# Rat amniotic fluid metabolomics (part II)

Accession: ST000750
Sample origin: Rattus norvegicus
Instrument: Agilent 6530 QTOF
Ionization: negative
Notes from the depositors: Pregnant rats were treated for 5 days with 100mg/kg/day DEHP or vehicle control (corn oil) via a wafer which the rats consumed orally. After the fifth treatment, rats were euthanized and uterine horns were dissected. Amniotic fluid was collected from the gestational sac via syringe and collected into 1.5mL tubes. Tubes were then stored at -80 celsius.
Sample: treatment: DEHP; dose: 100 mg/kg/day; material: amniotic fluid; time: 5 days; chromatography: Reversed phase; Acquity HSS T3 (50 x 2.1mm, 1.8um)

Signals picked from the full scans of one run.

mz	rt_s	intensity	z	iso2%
118.925	1477	1.8e3	-	-
562.297	1477	1.7e3	-	-
501.291	1477	1.6e3	-	-
169.834	1477	1.5e3	-	-
339.200	1477	1.5e3	-	-
221.946	1477	1.5e3	-	-
483.280	1477	1.4e3	-	-
858.498	1477	1.1e3	1	-
885.548	1477	1.1e3	1	57
988.456	1477	9.9e2	-	-
894.575	1477	9.5e2	-	-
102.936	1477	4.7e3	-	-
670.473	1477	3.3e3	1	24
211.918	1477	2.9e3	-	-
434.237	1477	2.8e3	1	-
164.836	1477	2.3e3	-	-
810.569	1477	1.8e3	1	-
310.932	1477	1.8e3	-	-
484.276	1477	1.4e3	-	-
920.463	1477	1.4e3	1	-
502.272	1477	1.4e3	-	-
174.866	1477	1.3e3	-	-
410.237	1477	1.3e3	-	-
179.056	1477	1.2e3	-	-
529.277	1477	1.2e3	-	-
533.267	1477	1.1e3	-	-
518.306	1477	1.1e3	-	-
762.567	1477	1.1e3	1	-
528.271	1477	1.0e3	-	-
312.175	1477	9.6e2	-	-
135.898	1478	3.0e3	-	-
789.981	1478	9.4e2	-	-
550.186	1478	4.5e3	-	-
542.240	1478	3.8e3	1	73
115.921	1478	3.4e3	-	-
560.217	1478	2.9e3	1	-
606.201	1478	1.5e3	1	80
814.595	1478	1.0e3	1	-
355.158	1478	9.9e2	-	-
620.218	1479	1.2e3	1	88
967.004	1479	1.4e3	-	-
841.564	1480	1.1e3	-	-
840.534	1480	2.1e3	-	-
851.629	1480	1.8e3	-	-
852.609	1480	1.7e3	-	-
698.513	1480	1.1e3	-	-
904.515	1481	1.6e3	1	-
966.483	1481	1.3e3	1	48
219.953	1481	1.1e3	-	-
908.520	1481	4.8e3	-	-
173.959	1481	4.4e3	-	-
976.506	1481	4.0e3	1	17
836.531	1481	3.0e3	1	50
898.497	1481	1.4e3	-	-
864.512	1481	1.3e3	1	-
914.535	1482	4.5e3	1	17
982.521	1482	1.7e3	1	26
586.496	1482	1.7e3	1	47
596.526	1482	9.9e2	-	-
231.931	1482	2.6e3	-	-
171.947	1482	1.0e3	-	-
698.912	1483	1.3e3	-	-
193.944	1483	1.2e3	-	-
140.895	1483	1.1e3	-	-
159.976	1484	1.1e3	-	-
896.555	1484	1.1e3	1	-
301.237	1484	9.8e2	-	-
195.813	1485	1.8e3	-	-
284.267	1485	1.4e3	-	-
323.220	1485	1.2e3	-	-
271.836	1485	9.4e2	-	-
816.520	1485	2.6e3	1	-
134.864	1485	2.6e3	-	-
381.257	1485	1.3e3	-	-
878.486	1485	1.1e3	-	-
946.470	1485	9.7e2	-	-
199.805	1485	9.7e2	-	-
812.582	1486	4.4e3	1	20
138.895	1486	3.4e3	-	-
207.924	1486	2.9e3	-	-
836.570	1486	1.9e3	-	-
130.878	1486	1.7e3	-	-
184.897	1486	1.7e3	-	-
880.566	1486	1.3e3	1	-
946.483	1486	1.1e3	-	-
818.544	1486	1.1e3	-	-
369.236	1486	9.9e2	-	-
192.928	1486	3.8e3	-	-
171.138	1486	2.4e3	-	-
393.164	1486	1.8e3	-	-
801.615	1487	1.4e3	-	-
182.899	1487	2.4e3	-	-
381.261	1487	1.3e3	-	-
716.523	1488	4.8e3	1	14
403.164	1488	1.7e3	-	-
784.506	1488	9.3e2	-	-
159.947	1488	2.6e3	-	-
148.933	1488	2.0e3	-	-
165.897	1488	1.7e3	-	-
215.957	1488	1.2e3	-	-
952.503	1488	9.8e2	-	-
171.948	1489	1.1e3	-	-
219.955	1489	1.1e3	-	-
992.491	1489	1.7e3	1	-
862.536	1490	3.7e3	1	51
890.524	1490	2.5e3	1	23
391.288	1490	2.2e3	-	-
540.313	1490	1.7e3	-	-
930.522	1490	1.6e3	1	51
924.507	1490	1.4e3	1	67
724.530	1490	1.2e3	1	-
400.158	1490	1.1e3	1	-
998.510	1490	1.0e3	-	-
431.194	1490	9.7e2	-	-
173.958	1490	5.1e3	-	-
203.972	1490	3.2e3	-	-
456.218	1490	1.9e3	1	-
148.929	1490	1.8e3	-	-
429.189	1490	1.4e3	1	-
180.900	1490	1.0e3	-	-
231.931	1491	2.8e3	-	-
119.036	1491	4.6e3	-	-
221.901	1491	1.1e3	-	-
344.093	1491	1.1e3	-	-
376.925	1491	1.0e3	-	-
227.201	1492	3.2e3	1	-
194.925	1492	1.7e3	-	-
362.945	1492	2.8e3	1	-
232.921	1492	1.3e3	-	-
126.881	1492	1.0e3	-	-
994.494	1492	9.6e2	-	-
777.613	1493	4.9e3	-	-
348.950	1493	1.8e3	-	-
164.837	1493	1.7e3	-	-
827.626	1493	1.1e3	-	-
767.576	1493	1.0e3	1	-
187.875	1493	9.3e2	-	-
790.540	1493	4.6e3	1	-
209.921	1493	1.2e3	-	-
877.643	1493	1.2e3	-	-
858.527	1493	1.2e3	1	-
774.546	1493	1.0e3	-	-
845.599	1494	1.3e3	-	-
838.596	1494	4.1e3	1	25
327.185	1494	2.1e3	-	-
193.941	1494	1.3e3	-	-
369.239	1494	1.2e3	-	-
828.591	1494	1.1e3	-	-
907.578	1494	1.0e3	-	-
906.585	1494	9.9e2	-	-
159.947	1495	3.0e3	-	-
946.578	1495	1.8e3	1	33
868.565	1495	1.2e3	1	50
233.861	1495	1.1e3	-	-
906.574	1495	9.6e2	-	-
792.552	1495	9.4e2	-	-
132.937	1495	3.6e3	-	-
748.527	1495	3.0e3	-	-
197.808	1495	2.3e3	-	-
393.167	1495	1.8e3	-	-
217.864	1495	1.1e3	-	-
140.897	1495	1.1e3	-	-
138.895	1496	3.2e3	-	-
193.859	1496	1.5e3	-	-
508.880	1496	1.0e3	-	-
134.893	1496	4.2e3	-	-
115.955	1496	2.7e3	-	-
269.838	1496	1.1e3	-	-
810.528	1497	1.1e3	-	-
742.539	1497	4.2e3	-	-
348.951	1497	1.5e3	-	-
321.220	1497	1.1e3	-	-
289.918	1497	9.3e2	-	-
193.943	1498	1.2e3	-	-
896.500	1498	2.0e3	1	-
327.189	1498	1.8e3	-	-
964.487	1498	1.8e3	1	-
903.520	1499	9.7e2	1	-
834.529	1499	4.5e3	1	18
379.269	1499	2.4e3	1	-
824.505	1499	1.2e3	1	47
163.897	1500	4.4e3	-	-
990.567	1500	3.7e3	-	-
984.549	1500	4.8e3	1	18
974.521	1500	1.2e3	-	-
159.949	1501	2.7e3	-	-
428.187	1501	3.3e3	1	-
134.864	1501	2.8e3	-	-
912.551	1501	2.7e3	1	52
991.566	1501	2.6e3	1	-
940.535	1501	1.7e3	-	-
980.535	1501	1.4e3	1	52
381.261	1501	1.2e3	-	-
762.562	1501	1.2e3	1	-
171.944	1502	1.2e3	-	-
581.524	1502	1.0e3	1	-
790.598	1502	3.9e3	1	60
571.497	1502	2.0e3	1	49
148.934	1502	1.8e3	-	-
184.900	1502	1.4e3	-	-
667.473	1502	1.2e3	1	-
232.919	1502	1.2e3	-	-
800.626	1503	3.9e3	1	24
743.543	1503	2.1e3	-	-
886.567	1503	1.7e3	1	-
956.538	1504	1.1e3	1	-
696.489	1504	4.0e3	1	19
820.563	1505	4.9e3	1	42
966.565	1505	2.7e3	1	21
348.951	1505	1.6e3	-	-
916.537	1505	1.3e3	1	-
833.595	1505	1.2e3	-	-
774.541	1505	1.1e3	1	-
102.938	1505	4.1e3	-	-
960.549	1505	2.9e3	1	20
890.551	1505	9.9e2	-	-
888.554	1506	1.8e3	-	-
381.373	1506	1.4e3	-	-
363.948	1506	1.1e3	-	-
140.895	1507	1.1e3	-	-
508.880	1507	1.0e3	-	-
880.605	1508	2.0e3	1	28
125.874	1508	1.2e3	-	-
189.916	1508	9.8e2	-	-
209.834	1508	1.6e3	-	-
215.869	1508	1.1e3	-	-
348.954	1509	9.8e2	-	-
699.476	1510	1.4e3	-	-
199.804	1510	1.0e3	-	-
768.523	1510	1.7e3	1	-
140.898	1510	1.0e3	-	-
764.582	1511	4.2e3	1	18
754.552	1511	1.1e3	1	-
162.932	1511	1.1e3	-	-
886.538	1511	9.6e2	-	-
269.838	1511	9.6e2	-	-
818.579	1513	1.4e3	-	-
215.870	1513	1.1e3	-	-
440.888	1514	1.5e3	-	-
972.491	1514	1.5e3	1	-
904.502	1514	1.3e3	1	-
230.875	1514	1.1e3	-	-
842.531	1515	2.7e3	1	23
130.878	1515	1.6e3	-	-
910.519	1515	1.0e3	1	-
148.936	1515	1.0e3	-	-
482.876	1515	1.0e3	-	-
675.474	1516	1.1e3	-	-
284.876	1516	1.1e3	-	-
175.957	1516	1.1e3	-	-
284.927	1517	9.3e2	-	-
194.924	1517	1.3e3	-	-
768.552	1517	1.0e3	-	-
574.224	1518	1.8e3	1	89
584.250	1518	1.4e3	1	81
189.918	1518	1.1e3	-	-
381.259	1518	9.3e2	-	-
260.906	1519	1.0e3	-	-
574.219	1519	1.7e3	1	93
780.568	1519	1.3e3	1	57
289.917	1519	1.1e3	-	-
858.589	1520	2.3e3	1	-
207.923	1520	2.0e3	-	-
193.943	1520	1.3e3	-	-
794.566	1520	1.1e3	-	-
726.543	1520	3.0e3	1	11
173.957	1520	2.8e3	-	-
248.963	1520	2.3e3	-	-
924.588	1520	1.1e3	-	-
856.607	1521	2.8e3	1	-
871.613	1521	1.8e3	1	-
793.598	1521	1.6e3	-	-
203.971	1521	1.5e3	-	-
871.619	1521	1.6e3	1	-
278.883	1521	1.2e3	-	-
880.501	1521	1.1e3	1	-
148.931	1522	1.5e3	-	-
818.533	1522	2.7e3	1	24
602.526	1522	1.7e3	1	38
886.528	1522	1.4e3	1	-
844.607	1522	1.2e3	1	-
698.503	1523	1.9e3	1	28
938.601	1523	1.8e3	1	47
842.628	1523	1.8e3	1	-
465.307	1523	9.8e2	-	-
852.659	1524	1.1e3	1	-
508.875	1525	1.4e3	-	-
174.872	1525	1.1e3	-	-
195.812	1526	2.1e3	-	-
195.849	1526	1.2e3	-	-
194.923	1526	9.8e2	-	-
149.919	1527	1.5e3	-	-
942.568	1527	1.1e3	1	-
936.552	1527	1.0e3	1	-
796.564	1528	2.1e3	1	43
278.873	1528	1.2e3	-	-
874.580	1528	2.3e3	1	26
776.559	1530	2.7e3	1	-
215.872	1530	1.1e3	-	-
135.898	1531	1.6e3	-	-
414.888	1532	1.3e3	-	-
268.858	1532	9.7e2	-	-
249.842	1532	9.4e2	-	-
372.901	1532	1.5e3	-	-
465.301	1533	9.6e2	-	-
284.877	1534	2.4e3	-	-
245.891	1534	1.1e3	-	-
328.892	1534	9.6e2	-	-
826.553	1534	9.4e2	-	-
199.849	1535	1.1e3	-	-
284.925	1535	1.1e3	-	-
379.270	1535	9.8e2	-	-
184.902	1535	1.3e3	-	-
840.620	1536	1.2e3	-	-
744.555	1536	4.9e3	1	14
829.644	1536	2.1e3	1	29
812.543	1537	1.0e3	1	-
834.615	1538	2.6e3	1	14
197.808	1538	2.4e3	-	-
794.569	1538	1.8e3	1	-
165.896	1538	1.9e3	-	-
195.848	1538	1.2e3	-	-
174.871	1538	9.7e2	-	-
218.957	1539	1.5e3	-	-
962.567	1539	1.5e3	1	-
260.903	1539	1.5e3	-	-
268.853	1539	1.3e3	-	-
900.595	1539	3.6e3	1	19
822.579	1539	3.0e3	1	42
890.568	1539	1.1e3	-	-
193.944	1539	1.1e3	-	-
968.583	1540	1.4e3	-	-
918.555	1540	1.1e3	-	-
192.832	1540	1.1e3	-	-
882.622	1540	1.0e3	1	-
289.918	1540	1.2e3	-	-
169.835	1540	1.1e3	-	-
391.288	1540	9.5e2	-	-
327.186	1540	9.3e2	-	-
651.476	1541	2.4e3	1	50
362.939	1541	1.1e3	-	-
847.632	1542	1.4e3	1	-
923.647	1543	3.5e3	1	19
991.633	1543	1.4e3	1	32
941.608	1543	1.3e3	1	39
362.945	1543	1.1e3	-	-
845.631	1543	2.8e3	1	-
985.618	1543	1.6e3	1	-
913.619	1544	1.2e3	1	-
774.538	1544	1.0e3	1	-
132.869	1545	2.5e3	-	-
805.644	1545	1.2e3	-	-
776.558	1546	1.5e3	1	-
395.387	1546	1.3e3	-	-
395.392	1547	1.1e3	-	-
232.916	1547	1.5e3	-	-
246.887	1548	1.2e3	-	-
169.832	1549	9.8e2	-	-
284.880	1550	3.4e3	-	-
138.898	1550	1.4e3	-	-
508.875	1550	1.1e3	-	-
215.870	1551	9.6e2	-	-
285.879	1551	1.2e3	-	-
260.897	1552	1.3e3	-	-
368.890	1552	9.3e2	-	-
115.953	1554	1.1e3	-	-
166.923	1554	1.6e3	-	-
184.905	1555	1.0e3	-	-
249.844	1555	1.8e3	-	-
260.901	1555	1.6e3	-	-
128.882	1555	1.1e3	-	-
215.876	1555	9.3e2	-	-
677.491	1556	1.0e3	1	-
219.836	1556	9.8e2	-	-
914.606	1558	3.5e3	1	-
818.631	1558	2.8e3	1	50
828.661	1558	2.2e3	1	-
232.913	1559	1.5e3	-	-
269.839	1559	9.3e2	-	-
201.882	1560	2.5e3	-	-
231.870	1560	1.3e3	-	-
246.889	1560	1.0e3	-	-
285.877	1560	1.3e3	-	-
695.504	1560	1.1e3	1	29
724.517	1561	1.5e3	1	22
222.844	1561	1.0e3	-	-
724.522	1561	1.5e3	1	21
115.951	1561	1.0e3	-	-
653.493	1561	9.5e2	1	-
270.848	1562	1.0e3	-	-
138.894	1563	1.6e3	-	-
159.949	1563	9.9e2	-	-
289.832	1563	1.1e3	-	-
222.840	1564	9.4e2	-	-
844.648	1564	3.0e3	1	59
182.899	1564	1.1e3	-	-
293.782	1564	1.0e3	-	-
304.913	1565	2.0e3	-	-
219.835	1565	1.2e3	-	-
940.620	1565	4.5e3	1	25
